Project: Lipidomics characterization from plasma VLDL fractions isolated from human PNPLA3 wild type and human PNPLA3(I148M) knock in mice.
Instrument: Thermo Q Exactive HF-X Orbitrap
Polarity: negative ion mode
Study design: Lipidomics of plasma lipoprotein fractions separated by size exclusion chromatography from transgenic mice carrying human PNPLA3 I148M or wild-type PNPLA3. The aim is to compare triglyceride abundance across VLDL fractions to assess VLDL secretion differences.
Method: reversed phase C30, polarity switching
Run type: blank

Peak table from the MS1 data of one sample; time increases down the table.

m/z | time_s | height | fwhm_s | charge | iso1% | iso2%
550.9456 | 826 | 8.2e4 | 7 | - | - | -
249.0143 | 827 | 1.1e5 | 10 | - | - | -
357.1168 | 827 | 9.1e4 | 18 | - | - | -
825.6352 | 827 | 1.3e5 | 16 | - | - | -
658.8208 | 827 | 6.4e4 | 6 | - | - | -
793.6303 | 828 | 9.0e4 | 40 | - | - | -
216.1180 | 828 | 6.4e4 | 9 | - | - | -
262.9897 | 829 | 9.5e4 | 46 | - | - | -
282.9430 | 829 | 7.0e4 | 5 | - | - | -
230.0417 | 830 | 8.3e4 | 17 | - | - | -
249.9639 | 831 | 1.1e5 | 13 | - | - | -
756.9455 | 831 | 1.1e5 | 29 | - | - | -
590.8985 | 831 | 7.0e4 | 15 | - | - | -
249.1155 | 832 | 1.1e5 | 10 | - | - | -
770.9615 | 832 | 8.3e4 | 29 | - | - | -
212.9650 | 832 | 6.4e4 | 19 | - | - | -
249.2195 | 833 | 1.6e5 | 15 | - | - | -
224.8990 | 833 | 1.5e5 | 13 | - | - | -
349.8754 | 833 | 8.1e4 | 15 | - | - | -
484.4465 | 833 | 6.3e4 | 9 | - | - | -
267.0680 | 834 | 1.4e5 | 46 | - | - | -
357.1162 | 834 | 9.1e4 | 6 | - | - | -
466.9451 | 834 | 6.3e4 | 9 | - | - | -
317.9655 | 835 | 2.1e5 | 3 | - | - | -
365.8845 | 835 | 1.2e5 | 10 | - | - | -
665.5754 | 835 | 1.0e5 | 11 | - | - | -
232.9321 | 835 | 8.7e4 | 7 | - | - | -
552.9428 | 835 | 8.0e4 | 24 | - | - | -
355.0875 | 836 | 9.1e4 | 11 | - | - | -
616.8713 | 836 | 7.0e4 | 10 | - | - | -
253.1447 | 837 | 8.1e4 | 14 | - | - | -
920.9527 | 837 | 7.3e4 | 20 | - | - | -
287.0693 | 837 | 7.1e4 | 11 | - | - | -
540.8581 | 838 | 1.1e5 | 75 | - | - | -
523.5107 | 838 | 7.4e4 | 11 | - | - | -
583.5305 | 838 | 6.5e4 | 9 | - | - | -
634.8820 | 838 | 6.1e4 | 6 | - | - | -
399.9599 | 839 | 8.7e4 | 6 | - | - | -
376.0678 | 839 | 5.9e4 | 12 | - | - | -
249.2128 | 840 | 2.0e5 | 10 | - | - | -
